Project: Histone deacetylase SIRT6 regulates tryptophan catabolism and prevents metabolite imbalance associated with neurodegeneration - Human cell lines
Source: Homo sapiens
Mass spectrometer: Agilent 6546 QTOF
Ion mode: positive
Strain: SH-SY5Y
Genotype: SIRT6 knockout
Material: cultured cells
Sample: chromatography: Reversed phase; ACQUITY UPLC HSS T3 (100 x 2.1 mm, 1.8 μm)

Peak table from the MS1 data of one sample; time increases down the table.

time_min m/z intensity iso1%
1.65 253.969 3.0e4 -
1.65 145.047 2.9e4 -
1.65 306.957 2.8e4 -
1.65 376.928 2.8e4 -
1.65 328.755 2.7e4 -
1.65 550.607 2.7e4 -
1.65 796.418 2.6e4 -
1.65 546.613 2.6e4 -
1.65 144.047 2.6e4 -
1.65 506.625 2.6e4 -
1.65 608.565 2.6e4 -
1.65 318.773 2.5e4 -
1.65 800.411 2.5e4 -
1.65 494.842 2.5e4 -
1.65 378.925 2.4e4 -
1.65 386.714 2.3e4 -
1.65 504.628 2.3e4 -
1.65 778.447 2.3e4 -
1.65 564.583 2.2e4 -
1.65 604.571 2.2e4 -
1.65 622.542 2.1e4 -
1.65 624.539 2.1e4 -
1.65 450.664 2.0e4 -
1.65 486.657 2.0e4 -
1.65 277.948 2.0e4 -
1.65 508.622 1.9e4 -
1.65 255.966 1.9e4 -
1.65 285.995 1.9e4 -
1.65 122.027 1.9e4 -
1.65 444.672 1.9e4 -
1.65 786.435 1.8e4 -
1.65 221.988 1.7e4 -
1.65 496.839 1.7e4 -
1.65 329.923 1.7e4 -
1.65 207.014 1.7e4 -
1.65 365.105 1.6e4 -
1.65 566.581 1.6e4 -
1.65 492.844 1.6e4 -
1.65 263.008 1.6e4 -
1.68 136.048 8.1e4 -
1.68 154.026 4.8e4 -
1.68 199.032 4.4e4 -
1.68 214.836 4.4e4 -
1.68 142.900 3.9e4 -
1.68 115.036 3.9e4 -
1.68 274.791 3.4e4 -
1.68 70.065 3.1e4 -
1.68 613.158 3.0e4 -
1.68 315.142 2.6e4 -
1.68 635.140 2.6e4 -
1.68 245.113 2.5e4 -
1.68 257.233 2.5e4 -
1.68 263.146 2.5e4 -
1.68 679.103 2.4e4 -
1.68 657.122 2.3e4 -
1.68 260.814 2.2e4 -
1.68 227.223 2.1e4 -
1.68 307.083 2.0e4 -
1.68 701.085 1.9e4 -
1.68 216.833 1.8e4 -
1.68 723.067 1.7e4 -
1.70 192.024 8.7e4 -
1.70 98.919 8.5e4 -
1.70 212.043 5.4e4 -
1.70 234.024 3.9e4 -
1.70 249.982 3.8e4 -
1.70 338.101 3.7e4 -
1.70 341.148 3.5e4 -
1.70 154.880 3.1e4 -
1.70 216.014 2.8e4 -
1.70 237.996 2.6e4 -
1.70 149.064 2.2e4 -
1.70 133.074 1.8e4 -
1.70 313.965 1.6e4 -
1.72 203.150 1.1e5 -
1.72 318.053 9.1e4 -
1.72 236.951 9.0e4 -
1.72 316.891 8.6e4 -
1.72 277.967 8.0e4 -
1.72 112.037 7.9e4 -
1.72 156.042 7.5e4 -
1.72 194.966 7.2e4 -
1.72 185.042 6.5e4 -
1.72 260.930 6.0e4 -
1.72 395.881 5.5e4 -
1.72 279.964 5.3e4 -
1.72 335.925 5.0e4 -
1.72 337.922 4.9e4 -
1.72 325.142 4.9e4 -
1.72 369.249 4.6e4 -
1.72 235.982 4.3e4 -
1.72 132.987 4.1e4 -
1.72 393.884 4.1e4 -
1.72 257.147 3.9e4 -
1.72 255.985 3.9e4 -
1.72 453.839 3.5e4 -
1.72 192.032 3.2e4 -
1.72 301.110 3.1e4 -
1.72 320.131 3.1e4 -
1.72 257.982 2.7e4 -
1.72 360.082 2.6e4 -
1.72 397.878 2.5e4 -
1.72 451.842 2.0e4 -
1.72 151.035 1.6e4 -
1.72 186.016 1.6e4 -
1.74 327.158 1.1e5 17
1.74 210.079 5.4e4 -
1.74 232.061 5.2e4 -
1.74 552.021 4.8e4 -
1.74 148.133 4.7e4 -
1.74 248.035 3.7e4 -
1.74 231.097 2.2e4 -
1.74 248.951 2.2e4 -
1.74 227.063 2.2e4 -
1.74 235.165 1.8e4 -
1.76 489.953 1.4e5 12
1.76 390.010 1.2e5 12
1.76 190.992 8.6e4 -
1.76 783.041 8.3e4 -
1.76 447.968 5.9e4 -
1.76 189.086 5.6e4 -
1.76 841.000 4.2e4 -
1.76 211.068 4.1e4 -
1.76 255.058 3.4e4 -
1.76 505.927 3.1e4 -
1.76 449.966 2.5e4 -
1.76 946.976 2.3e4 -
1.76 118.212 1.6e4 -
1.78 368.028 1.4e5 14
1.78 185.032 9.9e4 -
1.78 903.012 5.2e4 26
1.78 697.093 5.0e4 -
1.78 924.994 4.4e4 30
1.78 241.079 4.1e4 -
1.78 219.097 4.1e4 -
1.78 719.075 4.0e4 -
1.78 205.136 3.8e4 -
1.78 513.138 3.7e4 -
1.78 179.048 3.1e4 -
1.78 535.120 2.0e4 -
1.78 498.123 1.9e4 -
1.78 169.010 1.8e4 -
1.80 527.102 1.3e5 -
1.80 229.154 7.7e4 -
1.80 881.030 6.5e4 30
1.80 571.065 6.2e4 -
1.80 119.083 3.7e4 -
1.80 251.069 3.5e4 -
1.80 119.097 3.4e4 -
1.80 133.060 2.2e4 -
1.80 543.073 1.9e4 -
1.80 803.056 1.9e4 -
1.80 565.055 1.8e4 -
1.82 252.972 1.2e5 -
1.82 588.045 1.1e5 -
1.82 316.938 1.0e5 -
1.82 859.048 8.4e4 29
1.82 376.058 7.4e4 -
1.82 158.044 7.0e4 -
1.82 610.026 6.5e4 -
1.82 241.154 5.9e4 -
1.82 381.103 5.5e4 -
1.82 277.977 5.0e4 -
1.82 235.993 3.9e4 -
1.82 299.959 3.7e4 -
1.82 262.128 3.2e4 -
1.82 837.066 3.0e4 33
1.82 979.989 2.8e4 -
1.82 781.074 2.7e4 -
1.82 242.001 2.4e4 -
1.82 748.995 2.2e4 -
1.82 279.974 1.7e4 -
1.84 134.045 9.2e4 -
1.84 129.018 8.6e4 -
1.84 230.095 8.5e4 -
1.84 765.974 8.2e4 -
1.84 175.107 7.5e4 -
1.84 743.992 6.2e4 -
1.84 787.956 6.0e4 -
1.84 132.065 5.8e4 -
1.84 139.002 5.7e4 -
1.84 133.031 4.8e4 -
1.84 172.040 3.9e4 -
1.84 175.023 3.8e4 -
1.84 809.938 3.5e4 -
1.84 134.117 2.9e4 -
1.86 247.128 9.6e4 -
1.86 153.100 7.1e4 -
1.86 525.060 4.9e4 -
1.86 220.070 3.5e4 -
1.86 252.077 2.7e4 -
1.86 216.029 2.3e4 -
1.86 467.962 2.1e4 -
1.88 681.008 1.3e5 19
1.88 233.969 1.1e5 -
1.88 724.972 1.1e5 20
1.88 286.027 1.1e5 -
1.88 289.930 1.1e5 -
1.88 192.961 9.8e4 -
1.88 623.023 7.8e4 -
